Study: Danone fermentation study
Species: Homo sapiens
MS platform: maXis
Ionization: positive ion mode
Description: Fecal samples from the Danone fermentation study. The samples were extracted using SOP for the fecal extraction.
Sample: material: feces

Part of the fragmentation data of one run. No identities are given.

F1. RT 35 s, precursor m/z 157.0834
  Peak m/z     height
=====================
    84.045          7
    97.011          8
   133.051         10
   143.020         17
   146.986         11
   154.998          8
   157.086        100

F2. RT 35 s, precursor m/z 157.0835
  Peak m/z     height
=====================
    74.941          5
    82.074          6
    97.064          4
    98.988          3
    99.038          3
   111.081          4
   114.051          8
   125.004         11
   133.974          5
   134.047          7
   139.040          6
   141.095          4
   147.050          4
   154.059          3
   157.083        100

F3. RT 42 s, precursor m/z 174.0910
  Peak m/z     height
=====================
   128.928          5
   134.974          7
   153.014          7
   154.969          7
   155.102          8
   163.037         10
   164.070         10
   174.093        100

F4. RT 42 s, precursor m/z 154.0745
  Peak m/z     height
=====================
    93.039          9
   109.066          6
   110.064         12
   111.042          7
   111.078         16
   111.968         10
   114.043          9
   117.031         11
   123.042          9
   123.083         11
   130.016          7
   131.963          7
   132.949          7
   133.028         11
   133.049          8
   146.982          8
   154.077        100

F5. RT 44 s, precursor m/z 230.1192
  Peak m/z     height
=====================
    81.029          7
   105.032          8
   127.066          5
   129.101         10
   155.034          5
   155.112          8
   168.071          4
   169.019          5
   171.061         12
   172.075          8
   183.059          7
   184.059          4
   188.026          6
   188.926          5
   189.046          4
   191.017          5
   197.035          7
   209.069          5
   215.092         17
   216.097          6
   219.055          5
   230.119        100

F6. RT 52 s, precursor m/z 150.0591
  Peak m/z     height
=====================
   105.033        100
   121.035         15
   123.075         13
   147.061         17
   150.063         92

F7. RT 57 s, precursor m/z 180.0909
  Peak m/z     height
=====================
    98.983          5
   100.035          7
   109.999          7
   118.045         14
   124.049          8
   125.096         26
   127.052         19
   132.932         12
   141.016          8
   143.035          7
   144.063         15
   151.066         12
   155.190          7
   155.986         12
   161.134          4
   161.989          9
   162.085         15
   169.062          8
   171.062         12
   171.088        100
   178.055         11
   180.091         85

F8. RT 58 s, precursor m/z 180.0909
  Peak m/z     height
=====================
    79.038          2
   100.038          3
   107.081          4
   118.045          7
   125.097          4
   129.023          2
   133.011          3
   138.101          3
   143.105          6
   144.060          4
   150.071          3
   151.115          3
   153.064          3
   153.082          3
   159.032          3
   162.055          3
   162.081          5
   169.982          2
   171.085        100
   172.063          3
   177.107          3
   180.091         90

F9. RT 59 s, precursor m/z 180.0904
  Peak m/z     height
=====================
    84.052          3
    84.087          3
   125.081          5
   125.097          9
   137.032          3
   143.105         12
   144.060          3
   147.039          4
   153.090          4
   157.095          4
   159.020          3
   159.085          3
   166.064          4
   168.054          3
   168.070          4
   168.095          6
   169.076          4
   171.085        100
   171.943          3
   172.086          4
   173.046          4
   180.091         90

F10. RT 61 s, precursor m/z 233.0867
  Peak m/z     height
=====================
    85.028         38
    97.096         28
   102.971         33
   105.035        100
   130.056         31
   151.062         46
   173.038         49
   179.002         36
   179.028         33
   194.032         28
   203.059         33
   215.041         44
   231.060         38

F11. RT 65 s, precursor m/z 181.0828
  Peak m/z     height
=====================
    97.968          5
    99.043          5
   113.965          6
   124.049          6
   134.942          5
   136.033          5
   138.084          5
   139.066          8
   144.983          5
   147.051         12
   149.009          7
   151.030          8
   155.110         10
   155.949          6
   159.084          7
   159.963          9
   169.067         14
   171.084          8
   181.085        100

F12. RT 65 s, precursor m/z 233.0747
  Peak m/z     height
=====================
   105.028         43
   129.089         31
   140.059         34
   146.063         45
   158.920         30
   165.068         39
   169.990         40
   186.010         27
   186.930         22
   190.963         27
   193.033         26
   199.092         36
   200.953         27
   207.044         56
   209.066        100
   215.019         23

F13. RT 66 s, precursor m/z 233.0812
  Peak m/z     height
=====================
   106.032         37
   132.083         38
   139.075         44
   143.078         37
   146.122         40
   178.876         51
   189.084         44
   196.990         55
   205.026         23
   208.969         36
   215.018        100
   215.105         22
   218.072         40
   219.014         23

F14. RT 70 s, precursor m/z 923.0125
  Peak m/z     height
=====================
   245.938          5
   249.009          6
   299.921          9
   319.932          7
   321.921          8
   339.933          5
   341.931          5
   342.920          8
   360.936          8
   453.951         16
   462.679          5
   545.956         12
   565.960         29
   657.973          5
   675.976          7
   677.977         37
   678.955          7
   789.865          7
   789.992         73
   790.995          9
   807.995          5
   923.012        100

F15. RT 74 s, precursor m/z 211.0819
  Peak m/z     height
=====================
    89.057          4
    94.012          5
   105.033         22
   106.037          8
   106.062          6
   145.851          7
   149.059         88
   150.062          6
   151.071          4
   154.088          4
   165.164          4
   167.074          4
   169.029          8
   170.978          4
   172.950          5
   175.007          4
   186.965          7
   189.047          8
   193.052          6
   193.085          4
   195.063          5
   211.082        100

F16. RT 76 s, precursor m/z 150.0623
  Peak m/z     height
=====================
    79.056         21
    96.054         15
    97.991         12
   105.034         57
   105.051         23
   106.037         12
   122.016         15
   131.926         12
   131.998         15
   139.052         16
   150.063        100

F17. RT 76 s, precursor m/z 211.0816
  Peak m/z     height
=====================
    95.052          6
    97.991          4
   105.033         14
   105.068          5
   115.994          5
   136.067          5
   146.024          4
   149.012          4
   149.061         70
   150.060         19
   151.079          6
   154.058         14
   156.071          5
   159.063          5
   167.041          3
   171.032          4
   186.964          5
   196.060          6
   197.062          4
   204.970          5
   211.083        100

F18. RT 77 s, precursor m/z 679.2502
  Peak m/z     height
=====================
   105.032          4
   245.105          5
   337.103         59
   337.918          4
   338.113         21
   365.136        100
   366.136         35
   368.206          4
   400.024          4
   405.024          7
   405.978          4
   412.906          3
   480.506          4
   488.997          4
   524.002          4
   527.933          4
   538.082          4
   585.974          4
   595.012          4
   598.941          4
   640.158          4
   649.113          4

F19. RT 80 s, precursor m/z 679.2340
  Peak m/z     height
=====================
   105.031          3
   147.047          3
   174.117          2
   253.080          3
   283.279          2
   329.038          2
   337.103         52
   338.105          9
   339.117          4
   339.146          2
   357.207          3
   365.088          3
   365.137        100
   366.141         13
   397.980          3
   402.052          3
   405.059          2
   446.825          3
   464.770          3
   534.382          2
   616.875          3
   651.554          4

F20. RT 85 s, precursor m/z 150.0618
  Peak m/z     height
=====================
    88.013         21
   105.032         97
   117.092         12
   131.011         19
   139.053         15
   150.060        100

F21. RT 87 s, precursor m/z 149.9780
  Peak m/z     height
=====================
    86.059         10
   102.997         10
   104.006         11
   105.032        100
   106.042         13
   126.045         11
   131.997         18
   136.042         16
   139.044         16
   146.031         23
   149.980         90

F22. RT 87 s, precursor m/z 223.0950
  Peak m/z     height
=====================
   100.993          5
   105.033         14
   134.941          4
   134.998          6
   136.932          5
   142.999          5
   146.064          5
   160.991          4
   165.083          5
   171.008          4
   189.019          6
   197.013          5
   204.092          5
   207.134          7
   208.978          5
   220.055          6
   223.096        100

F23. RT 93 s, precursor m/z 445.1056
  Peak m/z     height
=====================
   120.092          9
   123.045         10
   139.041         13
   140.093          7
   149.060         15
   155.069          6
   203.056          8
   206.999          7
   208.787          6
   209.196          6
   233.080         18
   234.080          6
   269.099          7
   285.045          6
   291.092         12
   308.921          6
   326.923          8
   337.002          7
   391.144          6
   443.093          6
   443.329          7
   445.112        100

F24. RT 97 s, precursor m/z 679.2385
  Peak m/z     height
=====================
   139.041          4
   252.921          2
   337.104         45
   338.110          6
   365.136        100
   366.140         21
   367.138          4
   467.078          2
   481.422          2
   509.978          2

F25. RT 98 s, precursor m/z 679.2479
  Peak m/z     height
=====================
   139.036          2
   243.021          2
   247.086          2
   337.105         49
   338.110          8
   350.282          2
   365.136        100
   366.139         19
   381.424          2
   568.379          2

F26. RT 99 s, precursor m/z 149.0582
  Peak m/z     height
=====================
   105.033         26
   115.006          2
   122.018          2
   130.006          2
   131.996          2
   138.042          2
   139.109          1
   147.044          3
   149.060        100

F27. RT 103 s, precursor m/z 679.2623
  Peak m/z     height
=====================
   162.985          2
   208.020          2
   271.089          4
   311.076          2
   313.065          2
   319.048          2
   337.109         49
   338.080          2
   338.122          3
   365.054          5
   365.090          9
   365.136        100
   366.137         14
   367.149          4
   384.120          3
   442.976          2
   449.065          3
   461.007          2
   467.188          3
   491.111          2
   581.889          3
   648.025          2

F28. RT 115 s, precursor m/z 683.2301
  Peak m/z     height
=====================
   140.040          5
   181.042          5
   185.082          5
   217.078          5
   267.081          5
   334.098          7
   337.047          5
   337.104        100
   338.107         40
   341.187          7
   365.132         62
   366.138         46
   367.141          6
   386.027          5
   395.017          5
   430.150          5
   432.118          6
   501.153          6
   535.106          7
   543.016          5
   575.670          6
   629.996          5

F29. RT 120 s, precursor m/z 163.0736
  Peak m/z     height
=====================
   100.111          7
   105.033         41
   112.028         11
   114.970          9
   126.044         13
   131.976          6
   147.972          7
   148.058          7
   148.993          4
   163.075        100

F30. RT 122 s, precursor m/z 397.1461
  Peak m/z     height
=====================
   142.949          7
   147.111          7
   161.093          7
   167.060          9
   168.073          6
   187.030          6
   188.087          7
   190.983          7
   204.030          7
   234.088         11
   237.109          6
   258.093          6
   267.052          9
   274.080          6
   280.089          9
   345.075          8
   346.127          9
   352.793          7
   363.364          8
   386.053          7
   395.149          9
   397.145        100

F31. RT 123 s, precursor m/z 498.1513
  Peak m/z     height
=====================
   115.039         10
   125.057          7
   153.054          6
   154.061          6
   170.059          5
   185.080        100
   186.086         25
   197.081          6
   209.080          5
   227.091         12
   232.061          5
   285.069          5
   299.113          8
   311.114          8
   317.084          4
   317.121          4
   318.081          6
   323.102          4
   337.104          6
   347.131          7
   471.109          5
   498.150         50

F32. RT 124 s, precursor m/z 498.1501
  Peak m/z     height
=====================
   115.037          5
   125.059          3
   127.035          4
   133.050         14
   153.054         12
   154.061          9
   167.073          4
   170.059          9
   185.081        100
   186.082         12
   197.083          4
   209.084         11
   227.093         10
   281.105          6
   299.109          6
   317.127          6
   326.133          3
   347.135          4
   406.114          5
   471.105          4
   487.106          3
   498.153         55

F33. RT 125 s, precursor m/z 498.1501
  Peak m/z     height
=====================
   125.058          5
   133.052         12
   138.060          6
   153.058         18
   154.066          8
   167.073          8
   185.081        100
   192.037          9
   197.083          9
   209.083          9
   227.091          9
   251.091          8
   268.070          5
   281.099          9
   299.116         11
   347.140          7
   351.106          7
   369.118          8
   453.124          8
   471.131          6
   496.237          6
   498.151         39

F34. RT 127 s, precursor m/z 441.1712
  Peak m/z     height
=====================
    97.028         21
   105.031          8
   125.057          9
   132.078          8
   165.029         11
   223.096          8
   266.094         16
   275.093          8
   289.135         10
   292.994          8
   334.097          8
   334.121         11
   352.138          9
   361.077          8
   372.030          9
   394.127          8
   399.083         11
   407.029          9
   421.113          8
   423.167         10
   439.161         14
   441.174        100

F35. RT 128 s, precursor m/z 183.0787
  Peak m/z     height
=====================
    96.975          6
    97.966         18
   113.963         15
   116.966          9
   122.102          8
   123.034          7
   125.057         17
   132.978         11
   137.963         11
   139.047         11
   141.955          7
   159.966         27
   160.036          9
   160.079          9
   160.979         10
   161.065          7
   163.032          8
   176.984         12
   177.034         10
   177.969         11
   177.988         13
   183.079        100

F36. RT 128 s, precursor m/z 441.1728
  Peak m/z     height
=====================
   122.058          8
   136.001          8
   141.071         10
   171.115          7
   203.053          8
   225.044          7
   227.103          8
   231.115          7
   258.044          8
   271.042          7
   275.058         12
   285.985         10
   302.127         12
   337.104         12
   356.217          8
   360.255          9
   364.946          7
   379.115          8
   403.850          9
   421.129          7
   439.204          9
   441.172        100

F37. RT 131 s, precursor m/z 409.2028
  Peak m/z     height
=====================
    98.984          7
   120.998          6
   126.105          7
   137.056          5
   146.999          6
   148.066          6
   163.024          5
   203.072          6
   224.102          6
   237.118          9
   265.159          6
   269.073          5
   283.078          6
   289.116          7
   333.139          8
   338.046          7
   347.191          6
   391.198         30
   392.191          6
   407.157          7
   407.203          7
   409.205        100

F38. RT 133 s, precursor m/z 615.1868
  Peak m/z     height
=====================
   279.094          3
   301.070         17
   337.104        100
   338.108         22
   339.106          3
   612.261          3

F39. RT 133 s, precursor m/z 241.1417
  Peak m/z     height
=====================
    97.066         10
    99.046          6
   105.042          7
   126.056          8
   137.097          5
   139.123          6
   147.110          6
   164.081          9
   165.093          6
   170.088          7
   179.037          8
   183.061          7
   193.077          6
   193.133          5
   200.961          7
   201.050          9
   205.074          9
   207.106          7
   217.036          6
   219.101          6
   224.198          6
   241.142        100

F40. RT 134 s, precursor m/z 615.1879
  Peak m/z     height
=====================
   112.089          2
   243.126          2
   292.123          2
   299.109          3
   301.074         17
   302.080          4
   336.099          3
   337.106        100
   337.164          2
   338.108         21
   339.126          2
   383.140          2
   392.094          2
   409.188          2
   417.078          3
   439.777          2
   458.219          2
   494.822          2
   536.020          2
   613.189          2

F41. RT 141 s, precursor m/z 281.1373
  Peak m/z     height
=====================
    95.082         36
    97.068         30
    98.035         32
   110.070         30
   113.097         33
   149.018         38
   151.109         36
   153.088         36
   167.074         38
   189.100         44
   195.012         58
   201.011         27
   213.062         39
   215.026         33
   231.011         30
   251.125         43
   259.098         32
   265.145         93
   268.022         37
   273.707         40
   279.083        100
   279.119         49

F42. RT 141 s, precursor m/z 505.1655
  Peak m/z     height
=====================
    93.068          9
   121.025          9
   125.101          9
   139.029          9
   150.093         11
   181.044         19
   193.123          9
   210.104          9
   233.076         12
   253.077          9
   267.159         14
   337.110         10
   365.139         44
   367.146          9
   369.125          9
   418.151         10
   434.482         11
   478.694         10
   502.209         11
   503.204         14
   503.227         12
   505.164        100

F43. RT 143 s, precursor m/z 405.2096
  Peak m/z     height
=====================
    93.068          8
   130.003          8
   143.094          9
   163.070         16
   183.103          8
   196.141          8
   213.063          8
   223.148         10
   233.074          8
   247.079          8
   249.134          8
   270.120         18
   271.141         11
   279.990          9
   283.084          8
   290.089          8
   299.191         13
   325.200          8
   331.688          8
   347.162         54
   403.169          9
   405.207        100

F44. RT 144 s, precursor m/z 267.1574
  Peak m/z     height
=====================
    89.059          2
    99.036          2
   109.024          3
   124.040          2
   149.080          2
   159.062          3
   159.114          2
   165.057          3
   181.065          3
   187.028          3
   189.080          3
   197.008          4
   199.048          4
   204.079          3
   209.111          4
   231.126          2
   235.067          2
   241.049          3
   243.084          2
   256.040          3
   259.100          3
   267.156        100

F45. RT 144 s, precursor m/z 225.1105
  Peak m/z     height
=====================
    93.071          9
   107.049         10
   124.120         12
   128.985         10
   136.082         10
   136.948          7
   139.076         15
   141.958          7
   143.063          8
   150.985          8
   151.072          8
   164.138          8
   167.065         10
   179.108         12
   180.103         10
   181.059          9
   196.072          9
   199.031          8
   207.079          7
   207.135         17
   215.096         17
   225.110        100

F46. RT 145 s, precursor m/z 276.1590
  Peak m/z     height
=====================
    93.072          5
    98.056         21
   115.056          5
   131.123         10
   147.080          6
   149.055          5
   156.098          5
   179.082          8
   183.107          5
   189.067          5
   195.057          5
   207.079         11
   211.098          5
   223.129          6
   235.079          7
   241.126          6
   243.070          8
   247.076          9
   258.098          6
   263.071          9
   265.086         24
   276.160        100

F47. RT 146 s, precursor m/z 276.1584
  Peak m/z     height
=====================
    98.059         10
    99.043          6
   111.084          5
   114.104          7
   131.128         10
   142.077          5
   145.090          5
   155.091          5
   157.108         19
   185.104          7
   190.076          7
   205.061          5
   210.096          6
   235.077          7
   236.088          5
   237.092          7
   240.099          5
   244.095          8
   259.119          5
   265.085         12
   266.091         11
   276.158        100

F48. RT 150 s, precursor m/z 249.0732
  Peak m/z     height
=====================
    97.066          6
   121.029          9
   129.070          4
   146.098          5
   159.079          9
   174.067          5
   180.027          5
   180.076         10
   187.049          5
   187.075          5
   189.090          9
   200.081          6
   202.095          5
   215.006          4
   219.105          7
   231.106          8
   232.088          9
   232.947          5
   236.059          5
   249.077        100

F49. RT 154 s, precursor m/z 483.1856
  Peak m/z     height
=====================
    85.029          4
    87.040          3
   140.067          3
   144.055          3
   145.050          5
   157.048          7
   159.083          5
   160.054          3
   175.073          5
   187.076          6
   205.085         21
   206.086          3
   207.098         11
   219.100          7
   225.093          6
   241.069          4
   267.164          4
   299.146          3
   321.138          4
   481.135          4
   481.197          7
   481.263        100

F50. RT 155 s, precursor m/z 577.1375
  Peak m/z     height
=====================
   127.038         12
   127.076         12
   155.115         15
   167.070         42
   181.048         19
   235.095         14
   261.107         26
   263.069         12
   265.140         16
   267.120         15
   267.157         18
   287.055         35
   288.058         29
   337.102        100
   338.107         19
   343.102         14
   365.134         83
   366.138         13
   387.144         19
   425.073         18
   426.086         20
   575.208         19

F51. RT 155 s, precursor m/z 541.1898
  Peak m/z     height
=====================
   167.071          4
   177.057          4
   181.055          4
   189.100          5
   195.105          9
   197.119          4
   205.048          7
   233.084          6
   234.085          5
   281.102          5
   309.122          5
   312.830          5
   329.083          4
   337.103         23
   479.192          9
   481.160          8
   503.058          4
   523.271          4
   528.702          4
   538.189          5
   539.257         11
   541.190        100

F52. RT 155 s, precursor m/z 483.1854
  Peak m/z     height
=====================
    98.031         11
   124.036          7
   127.041          7
   157.018          6
   175.074          7
   187.075          9
   205.083         28
   206.093          8
   207.101         44
   208.109          7
   239.088          7
   243.084          8
   257.113          7
   285.116         11
   303.123         32
   321.131          8
   324.134          7
   363.152          7
   396.485          7
   417.089          7
   447.177          7
   481.259        100

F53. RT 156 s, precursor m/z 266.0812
  Peak m/z     height
=====================
    83.051         35
    84.081         37
    99.044         41
   107.084         32
   121.028         37
   144.089         31
   147.116         33
   165.034         47
   173.028         36
   179.004         52
   191.115         31
   209.117         68
   211.074         52
   212.104         35
   221.096         43
   226.042         43
   231.109         35
   239.002         40
   249.035         35
   249.145         72
   259.081         51
   266.078        100

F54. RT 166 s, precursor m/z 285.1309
  Peak m/z     height
=====================
    85.030          9
   108.046         12
   118.923          9
   123.045          9
   124.083          8
   125.059          8
   130.080         10
   137.136         11
   146.148         10
   165.089         10
   176.038         11
   204.075          8
   214.048         10
   227.077          9
   235.099          9
   249.148         12
   263.115          9
   270.090          9
   276.017          9
   276.088          9
   283.150         19
   285.127        100

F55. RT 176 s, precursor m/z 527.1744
  Peak m/z     height
=====================
   125.061          2
   140.049          3
   153.055          6
   154.060          3
   155.066          2
   181.049        100
   182.053         13
   183.053          2
   185.081         29
   186.084          4
   199.059          8
   267.156          2
   325.089          6
   337.101          4
   343.103         14

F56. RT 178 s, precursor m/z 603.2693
  Peak m/z     height
=====================
   209.050          5
   227.060         11
   245.070         35
   246.076          3
   263.081         38
   264.087          3
   281.095          3
   415.164        100
   416.167         19
   417.167          4
   433.175          5
   434.179          2

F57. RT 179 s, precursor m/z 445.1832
  Peak m/z     height
=====================
   147.047          8
   184.047          6
   186.088          5
   201.004          5
   211.128          5
   219.138          5
   233.079         11
   245.068          7
   265.140         14
   266.051          5
   270.080          6
   317.152         15
   318.164          7
   341.680          5
   363.223          6
   367.134          6
   411.159          6
   419.145          6
   443.122          7
   443.244         17
   443.673          8
   445.183        100

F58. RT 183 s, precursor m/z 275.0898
  Peak m/z     height
=====================
    85.097         11
   107.049        100
   108.049         12
   119.084          8
   121.062         11
   137.059          8
   167.049         11
   169.019          8
   169.054         35
   176.027         11
   209.153         12
   210.987         10
   211.094         11
   221.111          8
   229.944         11
   237.054         11
   242.048          9
   252.924          9
   255.130          9
   259.166          9
   267.074         12
   275.087         78

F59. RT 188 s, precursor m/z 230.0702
  Peak m/z     height
=====================
    77.038          2
    95.048          2
   105.033         51
   106.037          6
   145.018          2
   149.060         13
   150.062          9
   160.991          5
   163.028          7
   179.002         10
   181.040          4
   197.013         20
   198.017          1
   207.054          4
   211.097          1
   212.099          3
   215.023         28
   216.025          3
   225.064          7
   226.069          1
   230.070        100

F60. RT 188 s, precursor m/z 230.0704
  Peak m/z     height
=====================
    77.037          1
    95.048          2
   105.033         57
   106.037          7
   119.001          1
   145.021          3
   149.060         18
   150.062         13
   160.993          4
   163.029          7
   179.003         11
   181.038          6
   197.012         23
   207.054          6
   212.094          1
   215.023         37
   216.027          3
   225.065          6
   230.071        100

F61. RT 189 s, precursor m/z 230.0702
  Peak m/z     height
=====================
   105.033         67
   106.037          6
   116.996          2
   145.016          5
   149.059         12
   150.063         14
   151.019          2
   160.992          8
   163.033          5
   177.084          4
   178.999          7
   180.008          4
   181.036          4
   197.013         26
   207.053          5
   215.021         26
   216.023          2
   217.024          2
   217.964          2
   225.075          3
   226.071          2
   230.070        100

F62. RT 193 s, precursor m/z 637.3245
  Peak m/z     height
=====================
   137.061          4
   204.088          3
   225.140          5
   270.144          4
   271.143         10
   272.144          4
   284.156          3
   285.160          3
   323.147          3
   327.166          3
   335.189          4
   343.166         60
   344.172         84
   345.172         21
   399.844          3
   428.143          4
   469.261         14
   470.260          6
   509.211          3
   512.225          6
   513.243          4
   637.320        100

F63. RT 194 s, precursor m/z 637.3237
  Peak m/z     height
=====================
    89.054          6
   184.072          7
   197.107          8
   257.125          7
   270.136          9
   271.146         11
   284.155         17
   285.160         14
   286.159          7
   293.181          8
   323.150         12
   326.099          7
   343.167         46
   344.174        100
   345.174         22
   346.177         10
   469.261         16
   512.242         11
   569.155          7
   633.846          8
   635.370          7
   637.321         95
